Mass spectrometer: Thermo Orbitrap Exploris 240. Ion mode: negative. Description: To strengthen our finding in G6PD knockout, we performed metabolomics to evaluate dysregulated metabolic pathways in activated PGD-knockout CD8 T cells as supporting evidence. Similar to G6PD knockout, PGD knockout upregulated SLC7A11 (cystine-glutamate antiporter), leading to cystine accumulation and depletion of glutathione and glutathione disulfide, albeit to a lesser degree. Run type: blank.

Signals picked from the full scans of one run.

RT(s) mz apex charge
805 202.987 3.3e3 -
805 194.082 3.1e3 -
805 118.051 2.6e3 -
807 202.026 3.3e4 -
807 272.935 1.3e4 -
807 231.979 3.7e3 -
807 191.092 3.0e3 -
807 238.990 2.8e3 -
807 227.165 2.7e3 -
809 256.996 2.0e4 -
809 365.031 1.3e4 -
809 299.007 9.8e3 -
809 235.974 9.2e3 -
809 115.004 8.9e3 -
809 354.060 7.2e3 -
809 398.981 6.8e3 -
809 192.965 4.0e3 -
809 137.028 3.7e3 -
809 420.854 3.6e3 -
809 370.889 3.3e3 -
809 318.975 3.3e3 -
809 404.969 3.1e3 -
811 174.993 8.9e4 1
811 283.029 3.3e4 1
811 129.019 2.5e4 -
811 257.016 8.8e3 -
811 338.997 7.9e3 -
811 316.979 7.5e3 -
811 447.034 5.4e3 -
811 159.030 4.6e3 -
811 354.937 3.7e3 -
811 293.161 2.6e3 -
813 276.943 1.4e4 -
813 381.008 5.7e3 -
813 322.887 4.6e3 -
813 338.906 3.9e3 -
813 196.984 3.1e3 -
813 192.060 3.0e3 -
815 173.958 7.9e4 -
815 133.014 6.3e4 -
815 174.955 5.5e4 -
815 147.030 3.9e4 -
815 221.031 2.4e4 -
815 230.925 9.5e3 -
815 172.963 6.7e3 -
815 172.963 5.3e3 -
815 180.958 4.9e3 -
815 298.925 4.3e3 -
817 232.979 7.7e4 -
817 214.833 3.7e4 -
817 132.982 2.0e4 -
817 233.924 1.1e4 -
817 233.979 6.5e3 -
817 175.025 4.9e3 -
817 217.066 4.0e3 -
817 405.023 3.8e3 -
819 232.925 8.8e4 -
819 292.946 1.0e4 -
819 305.023 1.0e4 -
819 210.972 8.7e3 -
819 337.083 5.8e3 -
819 192.973 5.0e3 -
819 216.934 4.8e3 -
821 197.994 1.4e4 -
821 172.953 6.1e3 -
821 362.905 3.5e3 -
821 255.961 3.3e3 -
821 257.103 3.1e3 -
823 114.934 6.0e4 -
823 118.927 3.5e4 -
823 143.916 3.4e4 -
823 194.900 3.3e4 -
823 194.911 2.6e4 1
823 134.895 1.7e4 -
823 290.894 1.3e4 -
823 336.965 1.2e4 -
823 116.926 1.1e4 -
823 220.914 1.1e4 -
823 155.947 1.0e4 -
823 358.945 7.8e3 -
823 195.900 5.0e3 -
823 275.936 4.6e3 -
823 339.927 3.7e3 -
823 440.884 3.5e3 -
824 314.931 7.4e4 1
824 237.953 5.7e4 1
824 274.881 4.6e4 -
824 254.961 3.5e4 -
824 259.023 3.4e4 -
824 270.889 2.6e4 -
824 218.942 1.9e4 -
824 234.959 1.9e4 -
824 227.689 1.7e4 -
824 340.923 1.6e4 -
824 310.902 1.6e4 -
824 292.892 1.4e4 -
824 284.920 1.2e4 -
824 238.950 1.2e4 -
824 174.962 1.1e4 -
824 356.976 1.0e4 -
824 193.911 9.5e3 -
824 368.870 8.2e3 -
824 156.944 7.8e3 -
824 234.922 7.8e3 -
824 158.939 7.6e3 -
824 178.984 6.4e3 -
824 392.906 6.0e3 -
824 418.901 5.9e3 -
824 248.987 5.2e3 -
824 247.971 5.0e3 -
824 304.979 4.7e3 -
824 99.926 4.3e3 -
824 485.068 3.6e3 -
826 78.959 7.5e4 -
826 235.954 3.1e4 -
826 194.900 3.1e4 -
826 278.001 1.3e4 -
826 313.931 1.2e4 -
826 364.960 1.1e4 -
826 205.867 1.0e4 -
826 177.903 7.2e3 -
826 194.915 6.1e3 -
826 338.988 5.9e3 -
826 304.940 5.7e3 -
826 253.145 3.8e3 -
828 350.859 5.9e4 1
828 282.958 4.0e4 -
828 216.854 1.2e4 -
828 260.964 6.1e3 -
828 264.908 4.4e3 -
830 132.030 5.4e4 -
830 173.046 5.1e4 -
830 273.891 7.4e3 -
830 219.051 5.5e3 -
830 88.004 4.4e3 -
832 174.989 7.2e3 -
832 192.890 7.1e3 -
832 196.976 6.9e3 -
832 175.025 4.7e3 -
832 287.954 4.4e3 -
832 347.170 4.4e3 -
832 173.118 4.3e3 -
834 195.051 2.5e4 -
834 298.878 1.4e4 -
834 239.017 1.0e4 -
834 96.967 8.0e3 -
834 198.893 7.9e3 -
834 74.025 6.1e3 -
834 340.929 5.2e3 -
834 192.060 5.2e3 -
834 91.031 5.2e3 -
834 212.911 4.3e3 -
834 116.044 4.3e3 -
835 236.879 5.6e4 -
835 238.878 5.2e4 -
835 352.848 3.5e4 1
835 298.932 3.2e4 -
835 275.872 2.4e4 -
835 362.923 5.9e3 -
835 412.827 5.2e3 -
837 336.888 4.8e4 -
837 197.895 3.4e4 -
837 288.950 1.7e4 -
837 154.975 1.6e4 -
837 456.846 1.5e4 -
837 280.921 7.0e3 -
837 205.035 6.6e3 -
837 478.846 5.4e3 -
837 228.921 5.3e3 -
837 372.970 5.2e3 -
837 157.006 3.9e3 -
839 227.691 2.3e4 -
839 478.828 1.4e4 -
839 240.876 1.1e4 -
839 94.979 1.1e4 -
839 232.953 1.1e4 -
839 392.856 8.4e3 -
839 252.933 4.6e3 -
839 149.009 4.3e3 -
841 212.835 3.2e4 -
841 334.880 2.3e4 -
841 374.846 2.1e4 -
841 498.803 8.2e3 -
841 316.878 6.8e3 -
841 276.870 6.4e3 -
841 256.862 4.5e3 -
841 220.900 4.4e3 -
843 236.903 1.9e4 -
843 296.870 1.3e4 -
843 255.913 1.2e4 -
843 394.846 8.8e3 -
843 418.835 8.7e3 -
843 242.080 7.4e3 -
843 318.877 6.8e3 -
843 310.930 6.8e3 -
843 196.867 5.8e3 -
843 337.892 5.2e3 -
843 292.870 4.9e3 -
845 149.945 7.2e4 -
845 496.813 5.8e3 -
845 360.962 5.0e3 -
845 330.881 4.4e3 -
845 183.005 4.0e3 -
846 256.910 7.3e3 -
846 217.066 5.2e3 -
848 216.830 1.3e4 -
848 392.864 6.0e3 -
848 349.910 5.6e3 -
848 296.895 4.5e3 -
848 398.908 4.5e3 -
848 348.901 3.5e3 -
850 105.955 2.4e4 -
850 358.897 6.7e3 -
850 203.082 5.7e3 -
850 171.958 5.3e3 -
852 232.902 8.2e3 -
852 428.837 6.4e3 -
852 295.880 5.4e3 -
852 269.890 5.1e3 -
852 337.899 4.8e3 -
852 318.917 4.5e3 -
854 315.880 1.0e4 -
854 480.828 8.8e3 -
854 355.900 4.8e3 -
854 485.068 3.9e3 -
857 116.934 5.0e4 -
857 87.045 2.4e4 -
857 141.020 7.4e3 -
857 516.813 7.1e3 -
857 180.041 5.8e3 -
857 373.856 5.4e3 -
859 358.868 1.6e4 -
859 220.965 1.2e4 -
859 236.918 7.2e3 -
859 303.049 5.5e3 -
859 302.893 4.3e3 -
861 227.690 2.2e4 -
861 166.016 6.1e3 -
861 296.877 3.8e3 -
863 194.869 7.5e3 -
863 440.872 5.1e3 -
863 320.968 4.7e3 -
863 110.976 4.5e3 -
863 398.908 3.9e3 -
865 252.916 8.3e3 -
865 400.890 6.8e3 -
865 238.981 5.3e3 -
865 194.914 4.2e3 -
865 360.962 4.2e3 -
866 269.212 9.7e3 -
866 126.905 6.9e3 -
866 238.976 6.4e3 -
866 478.846 6.0e3 -
866 91.030 5.9e3 -
866 486.856 5.0e3 -
866 159.030 4.7e3 -
866 276.870 4.1e3 -
868 96.971 3.9e4 -
868 113.024 7.0e3 -
868 179.976 5.1e3 -
870 137.028 6.0e3 -
870 277.895 4.1e3 -
870 88.004 3.8e3 -
870 332.906 3.7e3 -
872 136.962 7.9e3 -
874 132.868 1.1e4 -
874 221.801 6.4e3 -
874 496.814 5.8e3 -
874 309.102 5.2e3 -
874 234.958 4.9e3 -
874 462.854 4.4e3 -
876 174.954 2.7e4 -
876 362.934 7.9e3 -
876 261.135 4.6e3 -
876 348.129 4.5e3 -
876 159.015 4.5e3 -
876 120.038 4.4e3 -
878 316.888 1.8e4 -
878 440.817 4.0e3 -
879 402.916 5.3e3 -
879 315.145 3.8e3 -
881 267.054 8.7e3 -
881 179.919 5.1e3 -
881 197.082 3.7e3 -
883 203.869 9.6e3 -
883 347.170 5.8e3 -
883 96.984 5.0e3 -
885 245.845 3.0e4 -
885 380.879 1.1e4 -
885 338.897 1.0e4 -
885 338.868 8.6e3 -
885 307.086 6.0e3 -
885 238.981 4.2e3 -
885 155.071 3.7e3 -
887 247.843 3.4e4 -
887 250.982 7.4e3 -
887 424.898 5.1e3 -
887 382.933 3.9e3 -
889 302.969 1.1e4 -
889 500.810 6.9e3 -
889 436.820 6.3e3 -
889 416.846 6.1e3 -
889 113.024 5.0e3 -
889 203.834 4.3e3 -
891 200.955 3.8e4 -
891 238.911 3.2e4 -
891 174.954 3.1e4 -
891 162.960 9.0e3 -
891 134.865 7.1e3 -
891 391.196 5.9e3 -
891 292.946 5.8e3 -
891 394.904 5.2e3 -
891 245.139 4.3e3 -
891 280.957 3.7e3 -
891 181.035 3.2e3 -
893 260.893 2.4e4 -
893 224.916 2.2e4 -
893 214.939 7.0e3 -
893 264.909 6.1e3 -
893 234.921 4.8e3 -
894 278.932 3.3e4 -
894 196.929 2.6e4 -
894 240.947 2.0e4 -
894 335.171 6.7e3 -
894 158.944 6.7e3 -
894 209.934 4.9e3 -
894 138.988 4.8e3 -
894 233.979 4.5e3 -
896 260.976 6.3e4 -
896 103.957 6.3e4 -
896 210.932 1.5e4 -
896 249.841 1.3e4 -
896 320.914 1.1e4 -
896 380.850 8.8e3 -
896 141.021 8.6e3 -
896 334.939 7.5e3 -
896 304.940 7.1e3 -
896 236.922 5.9e3 -
896 156.944 5.8e3 -
896 113.024 5.1e3 -
896 180.067 4.4e3 -
896 159.030 3.8e3 -
898 208.935 3.8e4 -
898 286.974 7.1e3 -
898 258.903 6.3e3 -
898 139.038 4.9e3 -
898 349.185 4.2e3 -
898 281.151 4.2e3 -
900 342.894 1.0e4 -
900 286.912 6.2e3 -
900 166.016 5.7e3 -
900 300.914 5.4e3 -
900 462.854 4.9e3 -
900 271.119 4.6e3 -
902 223.798 7.8e3 -
902 156.912 7.0e3 -
902 172.953 4.2e3 -
904 313.931 1.1e4 -
904 182.989 6.3e3 -
904 218.976 5.1e3 -
904 300.904 5.1e3 -
904 164.978 5.0e3 -
904 218.006 4.1e3 -
905 235.954 3.8e4 -
905 227.690 1.8e4 -
905 186.077 4.5e3 -
907 280.987 6.1e3 -
907 172.963 4.4e3 -
907 215.056 4.2e3 -
907 217.066 4.2e3 -
908 376.853 1.6e4 -
908 231.124 3.7e3 -
910 234.958 4.0e3 -
910 245.139 4.0e3 -
910 456.821 3.9e3 -
911 358.908 6.4e3 -
911 438.846 6.2e3 -
911 261.098 5.9e3 -
911 180.038 5.4e3 -
913 334.874 9.1e3 -
913 269.942 7.3e3 -
913 352.857 5.3e3 -
913 315.930 4.5e3 -
913 138.988 4.2e3 -
914 360.934 1.2e4 -
914 298.943 1.0e4 -
914 215.838 5.8e3 -
914 340.952 5.6e3 -
914 185.093 5.0e3 -
916 274.906 1.5e4 -
916 458.845 1.1e4 -
916 296.878 6.7e3 -
916 360.868 6.1e3 -
918 336.863 1.1e4 -
918 350.908 7.8e3 -
918 194.914 6.6e3 -
918 236.988 6.5e3 -
919 213.964 1.1e4 -
919 332.906 8.9e3 -
919 197.903 6.7e3 -
